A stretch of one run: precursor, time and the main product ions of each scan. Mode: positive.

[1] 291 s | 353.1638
m/e = 351.216, 347.699, 334.240, 309.253, 308.134, 302.186, 294.182, 293.177, 263.060, 249.146, 239.174, 221.107, 205.156, 181.086, 158.962, 157.081, 139.078, 131.003
intensity = 100.0, 45.4, 40.7, 55.5, 45.4, 38.9, 46.3, 47.2, 40.7, 38.9, 56.5, 49.1, 38.9, 39.8, 45.4, 63.9, 39.8, 36.1

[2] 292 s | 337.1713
m/e = 335.298, 335.222, 335.187, 335.134, 324.985, 319.177, 317.086, 304.199, 277.150, 264.123, 245.746, 239.087, 213.119, 208.140, 205.162, 197.078, 193.117, 107.993
intensity = 64.0, 100.0, 62.2, 38.7, 50.5, 38.7, 44.2, 46.8, 40.5, 50.5, 45.0, 55.0, 41.4, 45.9, 52.3, 53.2, 41.4, 48.6

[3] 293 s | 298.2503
m/e = 296.148, 281.277, 280.264, 278.112, 259.092, 257.248, 255.116, 250.096, 248.236, 225.114, 223.154, 214.123, 211.168, 211.122, 183.141, 177.007, 171.902, 152.063
intensity = 13.9, 14.7, 100.0, 24.3, 15.1, 27.4, 20.5, 15.1, 18.2, 24.7, 19.7, 19.7, 14.3, 17.4, 13.9, 14.3, 18.5, 18.2

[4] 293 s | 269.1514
m/e = 267.160, 267.124, 251.205, 250.083, 249.187, 233.215, 229.764, 225.111, 223.130, 211.053, 185.023, 184.096, 171.222, 167.106, 161.142, 161.094, 153.880, 125.101
intensity = 44.0, 54.0, 36.0, 15.0, 19.0, 18.0, 9.0, 31.0, 100.0, 46.0, 64.0, 21.0, 19.0, 14.0, 69.0, 46.0, 37.0, 47.0

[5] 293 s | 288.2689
m/e = 286.289, 281.137, 273.093, 262.247, 254.242, 250.842, 241.224, 227.054, 226.140, 175.118, 157.011, 155.106, 153.095, 144.103
intensity = 84.3, 100.0, 59.4, 75.0, 17.2, 7.8, 59.4, 73.4, 17.2, 53.1, 68.7, 71.9, 59.4, 32.8

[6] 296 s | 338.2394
m/e = 336.651, 336.227, 336.176, 319.194, 317.277, 302.096, 301.218, 292.147, 291.131, 264.097, 263.160, 244.996, 211.038, 202.896, 202.870, 153.093, 107.051, 100.995
intensity = 86.0, 70.2, 82.5, 79.0, 86.0, 84.2, 71.9, 100.0, 87.7, 70.2, 91.2, 96.5, 91.2, 70.2, 73.7, 75.5, 87.7, 89.5

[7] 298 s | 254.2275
m/e = 247.077, 237.251, 236.236, 230.129, 224.231, 219.214, 215.912, 214.120, 196.177, 177.107, 164.952, 163.077, 157.121, 151.115, 148.118, 139.005, 137.139, 128.986
intensity = 63.1, 71.9, 89.5, 91.2, 59.6, 61.4, 100.0, 59.6, 63.1, 82.4, 63.1, 82.4, 66.6, 71.9, 61.4, 64.9, 82.4, 68.4

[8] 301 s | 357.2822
m/e = 355.247, 355.207, 355.161, 341.209, 341.047, 340.287, 337.294, 337.166, 326.914, 322.274, 306.157, 263.080, 255.267, 254.246, 185.118, 154.033, 147.083, 123.085
intensity = 28.9, 24.4, 14.8, 14.4, 13.7, 40.6, 14.4, 17.2, 15.5, 15.5, 19.2, 15.1, 19.9, 100.0, 17.9, 15.5, 14.4, 15.1

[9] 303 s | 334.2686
m/e = 325.096, 323.043, 316.284, 300.186, 299.287, 298.275, 281.297, 280.258, 279.239, 263.231, 236.097, 234.241, 219.860, 208.991, 208.129, 191.043, 155.109, 132.156
intensity = 13.1, 16.8, 100.0, 13.1, 12.6, 22.1, 11.6, 17.6, 11.8, 12.6, 16.1, 12.6, 12.1, 12.1, 11.3, 13.6, 12.3, 12.8

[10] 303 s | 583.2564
m/e = 581.328, 580.409, 564.360, 506.288, 504.069, 479.213, 406.917, 399.218, 397.145, 376.155, 359.065, 353.030, 331.116, 316.286, 309.107, 247.134, 227.159, 165.126
intensity = 100.0, 30.4, 32.4, 34.5, 33.1, 30.4, 34.5, 35.1, 34.5, 32.4, 43.9, 29.7, 36.5, 34.5, 43.2, 31.1, 30.4, 29.7

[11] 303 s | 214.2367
m/e = 212.202, 198.123, 183.093, 175.090, 175.008, 172.958, 169.075, 168.080, 162.979, 147.001, 125.076, 119.058
intensity = 76.8, 87.5, 53.6, 82.1, 100.0, 50.0, 73.2, 87.5, 83.9, 76.8, 94.6, 53.6

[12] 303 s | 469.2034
m/e = 467.341, 467.299, 467.221, 466.283, 452.281, 410.172, 363.180, 353.730, 351.267, 338.139, 315.169, 295.242, 277.187, 262.122, 250.071, 229.176, 210.094, 188.125
intensity = 100.0, 100.0, 95.2, 80.7, 79.0, 85.5, 80.7, 83.9, 75.8, 90.4, 75.8, 75.8, 75.8, 74.2, 74.2, 77.5, 75.8, 74.2

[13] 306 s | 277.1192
m/e = 259.160, 259.047, 257.812, 249.832, 239.195, 230.114, 217.177, 212.214, 211.206, 203.197, 203.174, 193.787, 189.046, 177.155, 165.087, 162.094, 155.119, 135.124
intensity = 62.3, 50.9, 59.0, 52.5, 54.1, 85.3, 95.1, 90.2, 59.0, 24.6, 60.7, 60.7, 29.5, 85.3, 73.8, 83.6, 100.0, 80.4

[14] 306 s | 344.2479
m/e = 342.122, 340.159, 310.210, 297.153, 291.207, 283.093, 281.240, 241.238, 240.232, 234.248, 231.114, 227.765, 227.173, 177.126, 162.021, 143.109, 114.093, 113.100
intensity = 39.0, 57.5, 39.0, 38.1, 34.5, 46.9, 46.9, 55.8, 100.0, 38.1, 46.9, 43.4, 39.8, 51.3, 42.5, 35.4, 39.0, 43.4

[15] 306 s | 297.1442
m/e = 280.268, 279.203, 278.251, 278.178, 278.128, 277.110, 261.044, 257.244, 239.245, 227.063, 223.101, 219.135, 213.125, 209.956, 158.905, 151.117, 119.089, 107.050
intensity = 93.0, 73.7, 86.0, 86.0, 100.0, 80.7, 75.5, 80.7, 84.2, 100.0, 100.0, 77.2, 73.7, 80.7, 93.0, 77.2, 96.5, 89.5

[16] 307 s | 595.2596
m/e = 593.329, 569.227, 461.214, 446.207, 442.185, 371.154, 343.168, 334.175, 292.141, 279.145, 244.084, 243.882, 237.159, 227.126, 225.103, 193.046, 161.135, 99.096
intensity = 100.0, 28.9, 28.3, 35.8, 30.8, 33.3, 27.7, 37.7, 31.4, 27.7, 30.2, 32.7, 28.3, 28.3, 27.7, 29.6, 28.9, 29.6

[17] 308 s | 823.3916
m/e = 823.403, 751.418, 731.137, 692.605, 468.086, 454.549, 449.898, 392.289, 373.854, 311.164, 289.288, 283.200, 274.272, 199.124, 177.055, 174.030, 167.948, 80.888
intensity = 78.3, 76.7, 81.7, 100.0, 83.3, 80.0, 86.7, 83.3, 88.4, 80.0, 73.3, 90.0, 73.3, 80.0, 86.7, 93.4, 91.7, 91.7

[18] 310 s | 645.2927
m/e = 643.369, 611.373, 609.384, 567.305, 500.256, 463.242, 459.265, 441.261, 439.927, 437.256, 415.230, 352.286, 347.176, 253.147, 224.068, 194.059, 190.123, 171.026
intensity = 100.0, 68.3, 75.6, 56.1, 57.3, 74.4, 58.5, 57.3, 65.9, 65.9, 92.7, 97.6, 54.9, 54.9, 56.1, 73.2, 56.1, 61.0

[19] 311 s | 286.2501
m/e = 269.270, 268.264, 267.189, 266.253, 265.140, 257.135, 252.956, 251.177, 239.131, 229.109, 225.156, 221.904, 211.105, 205.085, 193.998, 192.827, 149.001, 109.062
intensity = 49.8, 100.0, 23.7, 20.5, 20.0, 24.2, 23.3, 23.7, 24.7, 30.2, 25.1, 21.4, 20.9, 20.9, 21.4, 20.0, 19.5, 19.5

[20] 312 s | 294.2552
m/e = 292.272, 280.256, 279.231, 277.212, 275.199, 268.035, 257.215, 252.165, 247.143, 203.055, 193.084, 191.148, 165.126, 160.971, 149.113, 142.120, 140.000, 86.902
intensity = 82.7, 92.3, 88.5, 88.5, 84.6, 88.5, 84.6, 80.7, 82.7, 84.6, 84.6, 84.6, 76.9, 92.3, 78.8, 84.6, 84.6, 100.0

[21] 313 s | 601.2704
m/e = 599.345, 599.307, 598.328, 585.314, 584.312, 566.314, 472.241, 444.732, 430.944, 413.361, 413.216, 385.288, 331.306, 309.138, 227.125, 155.092, 149.057, 95.092
intensity = 100.0, 58.1, 81.2, 45.3, 63.2, 67.5, 47.0, 45.3, 43.6, 44.4, 85.4, 43.6, 42.7, 47.9, 41.9, 43.6, 47.9, 49.6

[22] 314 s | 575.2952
m/e = 573.355, 559.324, 558.325, 557.333, 539.322, 507.291, 439.299, 415.233, 399.240, 387.237, 369.228, 363.210, 311.215, 281.230, 229.136, 227.131, 166.089, 129.076
intensity = 20.6, 20.2, 23.0, 58.9, 28.2, 18.5, 32.8, 54.7, 19.5, 100.0, 35.5, 19.5, 27.9, 20.6, 28.9, 61.0, 19.2, 19.9

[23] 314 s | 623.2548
m/e = 621.379, 579.188, 576.294, 549.355, 547.262, 533.237, 508.076, 427.201, 376.170, 345.172, 293.217, 271.192, 241.178, 240.203, 221.138, 200.155, 157.061, 148.045
intensity = 100.0, 82.0, 78.7, 75.4, 80.3, 77.1, 90.2, 77.1, 77.1, 91.8, 95.1, 90.2, 73.8, 86.9, 86.9, 82.0, 100.0, 90.2

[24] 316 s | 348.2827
m/e = 346.310, 332.309, 331.196, 330.303, 330.175, 321.253, 315.200, 310.124, 251.098, 250.024, 217.201, 212.809, 204.097, 201.153, 199.065, 171.029, 160.807, 88.895
intensity = 69.8, 75.3, 56.2, 98.6, 100.0, 65.7, 85.0, 76.7, 64.4, 63.0, 61.6, 54.8, 58.9, 58.9, 54.8, 58.9, 58.9, 80.8

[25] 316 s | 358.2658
m/e = 349.810, 344.748, 339.300, 339.198, 335.243, 331.192, 323.190, 317.186, 300.223, 299.223, 299.146, 269.187, 223.172, 197.045, 168.072, 161.100, 159.063, 151.112
intensity = 88.5, 86.5, 80.8, 84.6, 92.3, 78.8, 84.6, 100.0, 78.8, 96.2, 76.9, 84.6, 86.5, 76.9, 98.0, 76.9, 90.4, 94.2

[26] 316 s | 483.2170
m/e = 467.298, 465.235, 463.280, 448.286, 440.261, 437.393, 436.220, 413.281, 381.271, 381.158, 366.159, 363.164, 295.149, 279.205, 271.156, 247.055, 207.067, 161.148
intensity = 94.7, 96.5, 82.1, 76.8, 76.8, 100.0, 89.3, 87.5, 87.5, 75.0, 75.0, 75.0, 98.2, 78.6, 92.9, 92.9, 89.3, 98.2

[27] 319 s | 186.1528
m/e = 170.130, 169.145, 166.145, 156.137, 154.127, 141.038, 140.108, 133.873, 129.115, 128.956, 128.109, 126.093, 122.092, 110.975, 107.015, 104.071, 100.077, 91.060
intensity = 78.9, 82.4, 29.8, 85.9, 70.1, 87.7, 73.7, 68.4, 36.8, 78.9, 64.9, 75.4, 100.0, 63.2, 94.7, 24.6, 87.7, 91.2

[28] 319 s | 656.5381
m/e = 594.724, 489.260, 453.247, 437.188, 435.323, 416.244, 397.228, 379.214, 372.351, 371.329, 347.298, 346.109, 268.266, 226.149, 197.093, 173.962, 111.128, 111.081
intensity = 19.0, 15.1, 25.1, 20.2, 16.0, 24.2, 16.3, 17.5, 14.8, 18.1, 16.9, 15.1, 100.0, 14.8, 15.7, 16.3, 16.3, 17.5

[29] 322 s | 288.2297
m/e = 286.111, 269.271, 269.177, 268.264, 250.252, 240.135, 238.252, 235.141, 227.213, 227.171, 217.204, 194.012, 181.047, 147.028, 131.003, 106.109, 106.088, 102.092
intensity = 20.9, 26.4, 20.9, 100.0, 25.0, 18.2, 22.3, 29.5, 22.7, 20.0, 20.0, 25.0, 17.3, 20.9, 20.0, 17.3, 40.0, 25.0

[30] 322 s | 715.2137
m/e = 521.233, 340.919, 325.140, 318.300, 300.282, 243.028, 219.097, 205.051, 178.056, 177.116, 177.058, 174.845, 151.046, 149.057, 145.030, 137.098, 136.053, 92.018
intensity = 20.7, 19.6, 45.0, 24.0, 24.4, 19.2, 20.3, 19.6, 36.9, 21.4, 100.0, 21.0, 21.8, 36.2, 33.2, 20.7, 19.6, 21.0

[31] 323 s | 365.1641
m/e = 363.213, 357.223, 347.217, 347.154, 339.147, 331.236, 326.684, 321.197, 292.203, 276.210, 273.087, 249.105, 239.151, 219.070, 207.162, 133.100, 126.987, 117.095
intensity = 100.0, 65.7, 68.5, 60.3, 83.6, 60.3, 65.7, 69.9, 78.1, 71.2, 60.3, 79.4, 82.2, 60.3, 63.0, 64.4, 72.6, 65.7

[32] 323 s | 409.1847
m/e = 407.295, 407.192, 397.280, 393.291, 383.739, 369.239, 366.190, 352.100, 349.196, 345.010, 319.195, 316.194, 315.190, 295.194, 271.068, 263.080, 204.157, 191.145
intensity = 91.7, 100.0, 59.7, 62.5, 70.8, 65.3, 61.1, 66.7, 77.8, 79.2, 59.7, 68.1, 80.6, 69.4, 68.1, 59.7, 66.7, 72.2

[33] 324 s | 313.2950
m/e = 301.681, 294.279, 293.210, 285.186, 279.242, 269.264, 268.266, 260.215, 253.142, 240.064, 239.177, 223.898, 220.223, 195.871, 171.110, 155.107, 137.137, 109.098
intensity = 9.7, 15.4, 10.9, 9.2, 9.7, 16.2, 100.0, 9.2, 10.5, 10.3, 12.7, 9.4, 12.5, 9.2, 9.7, 11.3, 9.5, 9.4

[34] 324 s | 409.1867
m/e = 407.233, 406.841, 402.002, 382.236, 362.668, 351.693, 332.991, 330.121, 315.190, 305.152, 303.093, 269.154, 265.143, 254.137, 223.098, 222.088, 211.027, 184.071
intensity = 100.0, 43.8, 43.8, 61.8, 76.4, 67.4, 41.6, 46.1, 46.1, 42.7, 55.1, 41.6, 49.5, 40.5, 58.4, 51.7, 43.8, 41.6

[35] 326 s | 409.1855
m/e = 407.319, 407.279, 407.238, 392.277, 366.190, 363.115, 339.983, 313.070, 289.067, 257.179, 256.064, 209.083, 200.088, 179.969, 166.043, 157.096, 156.072, 99.051
intensity = 26.5, 29.0, 100.0, 27.8, 27.2, 27.8, 25.9, 41.4, 30.9, 32.1, 27.2, 30.9, 41.4, 27.2, 30.9, 25.3, 31.5, 41.4

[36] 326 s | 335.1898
m/e = 333.211, 333.168, 325.168, 318.836, 276.074, 275.153, 274.018, 251.912, 245.189, 244.986, 236.133, 233.152, 230.147, 203.148, 201.154, 191.065, 131.005, 93.077
intensity = 100.0, 37.7, 40.6, 41.5, 32.1, 48.1, 26.4, 28.3, 32.1, 37.7, 35.9, 29.3, 31.1, 28.3, 34.0, 43.4, 33.0, 45.3

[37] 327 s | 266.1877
m/e = 255.024, 252.165, 249.184, 247.124, 246.149, 237.107, 236.225, 236.084, 226.979, 226.907, 223.095, 149.096, 147.119, 140.872, 139.132, 135.124, 117.017, 107.093
intensity = 43.6, 45.5, 72.8, 63.7, 47.3, 50.9, 36.4, 98.2, 90.9, 90.9, 87.3, 72.8, 90.9, 45.5, 87.3, 81.8, 100.0, 78.2

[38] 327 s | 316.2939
m/e = 314.324, 301.230, 301.206, 300.318, 300.288, 299.835, 282.275, 274.143, 269.272, 252.295, 237.144, 200.077, 191.112, 169.158, 144.948, 139.139, 109.106, 106.049
intensity = 33.1, 100.0, 65.4, 41.2, 62.5, 48.5, 37.5, 36.8, 61.8, 36.8, 36.8, 38.2, 36.0, 30.1, 33.1, 31.6, 33.1, 33.8

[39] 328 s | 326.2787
m/e = 309.311, 308.294, 306.300, 285.273, 280.310, 267.147, 266.162, 265.186, 234.192, 227.057, 222.165, 181.017, 179.073, 171.170, 147.081, 130.075, 123.119, 86.077
intensity = 23.4, 100.0, 16.3, 16.3, 17.9, 17.9, 17.5, 17.1, 17.1, 18.7, 17.1, 21.0, 16.3, 21.4, 16.3, 16.7, 19.5, 21.8

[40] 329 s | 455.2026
m/e = 453.260, 453.250, 447.204, 444.258, 411.261, 411.224, 410.228, 409.213, 393.729, 380.692, 376.163, 365.098, 327.210, 326.835, 291.220, 253.159, 180.963, 141.094
intensity = 51.8, 100.0, 56.6, 56.6, 66.3, 53.0, 50.6, 68.7, 66.3, 69.9, 53.0, 53.0, 60.3, 51.8, 72.3, 53.0, 50.6, 54.2

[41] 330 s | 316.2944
m/e = 301.219, 300.288, 299.322, 299.270, 282.273, 255.151, 243.096, 242.076, 225.052, 188.906, 179.145, 172.121, 152.115, 149.067, 132.094, 119.087, 111.124, 106.103
intensity = 96.4, 100.0, 73.2, 94.7, 75.0, 73.2, 92.9, 80.3, 78.6, 82.1, 73.2, 85.7, 85.7, 82.1, 82.1, 78.6, 92.9, 83.9

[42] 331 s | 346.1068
m/e = 344.304, 326.308, 323.151, 323.126, 311.312, 309.300, 308.298, 301.256, 278.284, 278.245, 273.070, 241.225, 237.230, 207.139, 207.108, 147.110, 136.081, 109.106
intensity = 17.9, 36.2, 20.6, 18.3, 20.2, 17.9, 100.0, 23.4, 17.9, 25.7, 18.3, 17.9, 31.2, 19.3, 22.9, 18.3, 20.6, 22.0

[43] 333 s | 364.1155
m/e = 362.319, 359.144, 347.217, 345.321, 345.253, 341.128, 323.126, 307.126, 305.111, 298.234, 284.199, 280.233, 261.134, 249.115, 246.184, 193.120, 114.131, 107.085
intensity = 37.1, 34.1, 35.6, 31.1, 32.6, 56.8, 76.5, 31.1, 100.0, 37.1, 31.1, 30.3, 32.6, 31.1, 40.9, 37.9, 31.8, 43.2

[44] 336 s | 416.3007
m/e = 409.958, 398.200, 397.272, 396.344, 393.402, 391.206, 391.174, 381.135, 311.147, 211.177, 208.183, 161.135, 149.101, 139.113, 135.084, 130.012, 119.089, 91.055
intensity = 82.8, 87.9, 79.3, 81.0, 81.0, 77.6, 74.2, 86.2, 75.8, 100.0, 87.9, 75.8, 84.5, 79.3, 94.8, 75.8, 75.8, 75.8

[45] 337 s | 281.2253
m/e = 279.191, 279.122, 273.080, 266.149, 252.268, 246.037, 245.242, 239.155, 225.025, 219.218, 217.086, 201.168, 193.159, 179.145, 172.926, 167.142, 121.102, 101.065
intensity = 58.5, 57.2, 48.0, 48.0, 100.0, 49.3, 62.3, 58.5, 41.6, 67.5, 61.0, 44.2, 40.3, 42.8, 79.2, 58.5, 62.3, 81.8

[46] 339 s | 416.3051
m/e = 414.314, 414.216, 389.244, 380.324, 374.185, 314.685, 289.051, 254.119, 253.212, 237.153, 231.033, 202.157, 196.136, 165.059, 149.021, 135.114, 135.077, 129.065
intensity = 72.8, 61.4, 78.6, 55.7, 62.9, 71.4, 78.6, 57.1, 64.3, 65.7, 58.5, 60.0, 60.0, 85.7, 100.0, 60.0, 60.0, 88.6

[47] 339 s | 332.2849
m/e = 314.305, 313.249, 310.094, 303.055, 297.300, 296.330, 296.294, 295.156, 279.321, 277.216, 275.129, 268.110, 258.190, 251.205, 175.119, 137.053, 133.093, 100.863
intensity = 83.5, 49.3, 71.2, 48.0, 56.2, 52.0, 100.0, 67.1, 39.7, 45.2, 49.3, 49.3, 58.9, 56.2, 42.5, 50.7, 50.7, 54.8

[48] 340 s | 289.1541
m/e = 287.071, 270.266, 249.178, 183.112, 169.098, 151.130, 146.117
intensity = 82.2, 68.9, 100.0, 75.6, 95.6, 26.7, 80.0

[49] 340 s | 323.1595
m/e = 321.232, 321.200, 307.199, 305.117, 305.016, 300.183, 293.067, 277.210, 265.173, 255.991, 239.171, 200.071, 174.990, 167.183, 151.007, 147.086, 131.964, 127.119
intensity = 100.0, 74.6, 55.3, 49.3, 53.8, 67.2, 52.3, 80.6, 55.3, 65.7, 56.7, 65.7, 47.8, 58.2, 55.3, 52.3, 50.7, 55.3

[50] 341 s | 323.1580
m/e = 321.264, 321.239, 321.141, 307.189, 289.257, 278.158, 265.179, 236.032, 225.147, 221.119, 221.036, 180.086, 168.930, 149.098, 139.005, 124.992, 109.110, 105.033
intensity = 88.5, 100.0, 71.2, 71.2, 98.1, 65.4, 84.6, 69.3, 100.0, 78.9, 88.5, 96.2, 86.6, 100.0, 59.6, 71.2, 65.4, 73.1

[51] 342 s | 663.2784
m/e = 654.540, 647.426, 645.387, 605.342, 564.743, 532.314, 527.124, 487.272, 475.218, 436.103, 397.160, 341.217, 315.186, 235.785, 191.149, 189.128, 158.907, 83.945
intensity = 63.6, 100.0, 62.3, 72.7, 64.9, 66.2, 80.5, 59.7, 100.0, 57.1, 77.9, 64.9, 77.9, 61.1, 74.0, 59.7, 63.6, 63.6

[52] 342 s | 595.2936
m/e = 595.293, 593.778, 593.345, 560.740, 548.469, 533.205, 439.155, 393.275, 369.201, 293.183, 281.120, 277.186, 264.107, 223.139, 203.035, 133.093, 128.065, 122.067
intensity = 59.8, 51.0, 100.0, 67.6, 42.2, 43.1, 48.0, 50.0, 50.0, 45.1, 50.0, 43.1, 48.0, 48.0, 53.9, 54.9, 47.1, 44.1

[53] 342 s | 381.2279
m/e = 379.319, 379.263, 379.235, 368.173, 366.209, 363.252, 363.214, 343.130, 323.185, 311.045, 306.255, 263.118, 252.137, 231.166, 227.198, 207.145, 171.042, 131.039
intensity = 59.0, 59.0, 100.0, 65.4, 87.2, 53.9, 56.4, 59.0, 74.4, 53.9, 68.0, 56.4, 65.4, 70.5, 59.0, 65.4, 70.5, 57.7

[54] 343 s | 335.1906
m/e = 333.321, 333.197, 333.163, 332.313, 317.172, 316.235, 315.235, 313.683, 313.130, 304.123, 275.209, 272.114, 245.073, 244.992, 235.134, 227.063, 192.131, 150.067
intensity = 93.5, 100.0, 67.7, 54.8, 56.4, 77.4, 69.3, 67.7, 72.6, 66.1, 51.6, 69.3, 79.0, 51.6, 54.8, 77.4, 51.6, 59.7

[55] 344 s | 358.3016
m/e = 356.220, 341.371, 340.319, 329.171, 323.311, 322.357, 322.314, 321.307, 315.066, 265.183, 242.172, 225.180, 212.214, 210.086, 155.161, 138.055, 110.060, 91.070
intensity = 27.9, 23.5, 39.7, 26.5, 21.1, 26.0, 100.0, 25.5, 22.5, 20.6, 22.5, 21.6, 21.1, 20.1, 25.5, 34.8, 21.1, 20.6

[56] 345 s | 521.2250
m/e = 519.350, 519.306, 517.795, 461.333, 435.070, 362.725, 337.116, 309.125, 280.154, 277.233, 265.150, 249.111, 231.160, 207.108, 193.101, 167.011, 132.117, 95.090
intensity = 100.0, 74.5, 47.2, 49.0, 49.0, 47.2, 45.3, 50.0, 50.9, 48.1, 54.7, 45.3, 57.5, 48.1, 51.9, 53.8, 47.2, 49.0

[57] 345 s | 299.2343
m/e = 297.199, 297.074, 284.297, 283.288, 283.260, 282.278, 281.047, 266.287, 256.147, 254.289, 225.019, 195.095, 177.071, 169.119, 163.158, 139.113, 95.927, 80.060
intensity = 32.6, 15.5, 100.0, 15.1, 15.9, 37.5, 18.9, 16.7, 26.1, 29.2, 15.9, 16.7, 15.1, 22.0, 17.0, 15.1, 18.2, 15.5

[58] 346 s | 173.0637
m/e = 171.134, 171.110, 159.080, 146.997, 135.004, 132.003
intensity = 76.7, 100.0, 90.7, 90.7, 97.6, 88.3

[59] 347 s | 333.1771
m/e = 331.314, 331.193, 325.104, 316.846, 316.240, 316.192, 315.221, 315.193, 310.161, 293.181, 267.150, 251.171, 219.952, 206.204, 204.191, 184.818, 105.068, 83.883
intensity = 72.2, 38.9, 51.4, 37.5, 51.4, 100.0, 41.7, 50.0, 69.4, 45.9, 48.6, 44.4, 70.9, 62.5, 51.4, 37.5, 62.5, 61.1

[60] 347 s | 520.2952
m/e = 518.317, 517.976, 517.264, 513.912, 505.366, 499.006, 489.463, 447.183, 424.110, 383.241, 346.187, 305.131, 267.785, 184.858, 184.074, 165.093, 125.001, 104.111
intensity = 91.1, 92.9, 84.0, 87.6, 91.1, 98.3, 82.2, 92.9, 87.6, 98.3, 92.9, 98.3, 100.0, 89.3, 92.9, 87.6, 100.0, 100.0

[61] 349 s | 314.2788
m/e = 298.307, 297.298, 296.295, 296.132, 295.129, 279.292, 268.205, 258.206, 258.158, 255.227, 243.099, 207.208, 177.007, 162.099, 159.068, 109.102, 107.050, 105.034
intensity = 20.8, 22.2, 100.0, 22.7, 29.0, 20.3, 22.2, 26.6, 21.3, 29.5, 18.8, 19.8, 21.3, 23.7, 19.3, 19.8, 20.3, 23.2

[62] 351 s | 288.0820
m/e = 286.135, 273.221, 258.868, 254.290, 253.203, 243.070, 231.066, 229.073, 229.047, 216.012, 200.173, 195.114, 169.124, 165.018, 140.141, 139.138, 117.078, 95.089
intensity = 61.0, 52.4, 64.6, 63.4, 56.1, 50.0, 54.9, 52.4, 48.8, 57.3, 51.2, 65.9, 56.1, 46.3, 52.4, 100.0, 42.7, 41.5

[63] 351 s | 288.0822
m/e = 274.978, 273.220, 271.195, 269.785, 267.121, 260.086, 249.112, 242.033, 212.011, 205.190, 175.865, 167.124, 159.080, 146.122, 144.103, 139.005, 128.106, 110.981
intensity = 42.6, 87.1, 79.6, 64.8, 98.1, 38.9, 57.4, 83.3, 75.9, 64.8, 100.0, 38.9, 59.3, 87.1, 87.1, 85.2, 51.9, 62.9

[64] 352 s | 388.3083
m/e = 386.326, 385.683, 385.206, 385.171, 385.109, 365.120, 342.118, 328.734, 327.248, 306.736, 291.196, 277.104, 270.254, 269.245, 243.158, 241.166, 185.007, 176.079
intensity = 100.0, 11.5, 12.3, 13.9, 16.1, 13.9, 12.0, 12.3, 12.6, 14.8, 12.3, 16.7, 12.8, 40.4, 18.6, 12.0, 11.2, 12.0

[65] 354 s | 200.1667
m/e = 196.161, 184.161, 181.178, 158.965, 155.126, 154.119, 149.130, 143.867, 142.129, 129.092, 128.110, 124.956, 115.094, 107.089
intensity = 70.2, 82.4, 42.1, 100.0, 61.4, 66.7, 85.9, 26.3, 57.9, 38.6, 57.9, 71.9, 79.0, 64.9

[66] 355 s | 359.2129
m/e = 357.325, 357.234, 357.160, 339.245, 325.279, 307.663, 217.144, 199.135, 199.056, 189.151, 182.020, 171.146, 171.107, 143.113, 135.087, 124.081, 117.075, 108.094
intensity = 29.5, 31.7, 37.2, 26.8, 30.6, 34.4, 52.4, 100.0, 26.8, 26.8, 30.1, 28.4, 91.3, 30.1, 25.7, 32.3, 29.5, 27.3

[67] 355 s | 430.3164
m/e = 416.260, 415.226, 392.151, 386.786, 372.171, 361.187, 357.204, 349.148, 332.178, 325.222, 293.190, 293.142, 279.241, 227.198, 193.048, 159.068, 123.119, 118.995
intensity = 70.0, 73.3, 66.7, 100.0, 75.0, 76.7, 65.0, 96.7, 73.3, 78.3, 88.3, 68.3, 66.7, 68.3, 76.7, 65.0, 63.3, 71.7

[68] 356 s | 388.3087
m/e = 386.688, 386.325, 368.149, 367.143, 365.193, 349.133, 327.267, 323.212, 276.065, 271.835, 270.252, 269.249, 245.157, 225.147, 221.128, 149.031, 137.137, 136.097
intensity = 32.8, 100.0, 23.5, 26.0, 24.0, 40.2, 24.0, 22.5, 22.0, 21.6, 36.7, 99.0, 26.0, 23.0, 24.5, 22.0, 22.0, 21.6

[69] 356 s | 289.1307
m/e = 287.203, 287.085, 273.146, 250.172, 235.095, 233.095, 223.121, 211.096, 210.984, 193.140, 177.033, 165.088, 160.130, 158.125
intensity = 72.6, 80.8, 50.7, 65.7, 63.0, 100.0, 34.2, 39.7, 53.4, 50.7, 46.6, 72.6, 52.0, 60.3

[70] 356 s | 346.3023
m/e = 344.323, 328.262, 328.223, 327.198, 326.303, 310.315, 289.155, 289.024, 285.300, 277.167, 243.130, 239.152, 199.042, 183.106, 179.107, 177.129, 124.998, 91.057
intensity = 56.3, 67.2, 68.8, 70.3, 76.6, 62.5, 64.1, 79.7, 60.9, 59.4, 100.0, 92.2, 62.5, 73.5, 60.9, 65.7, 54.7, 68.8

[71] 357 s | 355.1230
m/e = 353.318, 353.231, 333.907, 331.189, 323.258, 322.689, 315.201, 314.187, 313.185, 311.129, 309.156, 295.177, 291.203, 279.242, 266.201, 253.178, 181.052, 109.063
intensity = 51.6, 100.0, 48.4, 47.3, 48.4, 61.3, 58.0, 49.4, 88.1, 50.5, 47.3, 54.8, 48.4, 53.7, 50.5, 55.9, 52.7, 60.2

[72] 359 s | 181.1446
m/e = 163.147, 163.114, 145.015, 121.106, 75.966
intensity = 55.8, 100.0, 90.4, 71.1, 36.5

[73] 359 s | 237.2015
m/e = 235.205, 221.081, 219.205, 219.085, 217.192, 206.101, 205.099, 199.174, 195.139, 181.164, 167.109, 162.132, 145.024, 139.111, 137.135, 133.105, 119.091, 107.089
intensity = 49.3, 44.0, 53.3, 53.3, 100.0, 80.0, 49.3, 53.3, 54.6, 42.6, 73.3, 66.7, 52.0, 57.3, 58.6, 56.0, 66.7, 76.0

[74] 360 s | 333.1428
m/e = 331.190, 313.190, 295.201, 293.214, 278.231, 272.232, 258.103, 255.234, 254.215, 253.214, 249.147, 235.207, 227.204, 205.128, 191.142, 139.078, 119.091, 105.076
intensity = 64.3, 19.9, 21.4, 20.4, 20.4, 20.9, 31.1, 21.9, 19.9, 100.0, 26.5, 20.4, 20.4, 25.0, 26.0, 27.5, 18.9, 19.4

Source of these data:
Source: Homo sapiens
Mass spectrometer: maXis
Clinical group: healthy
Material: skin swab
Method: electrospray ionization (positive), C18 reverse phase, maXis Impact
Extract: ethanol-water (1:1)
Study: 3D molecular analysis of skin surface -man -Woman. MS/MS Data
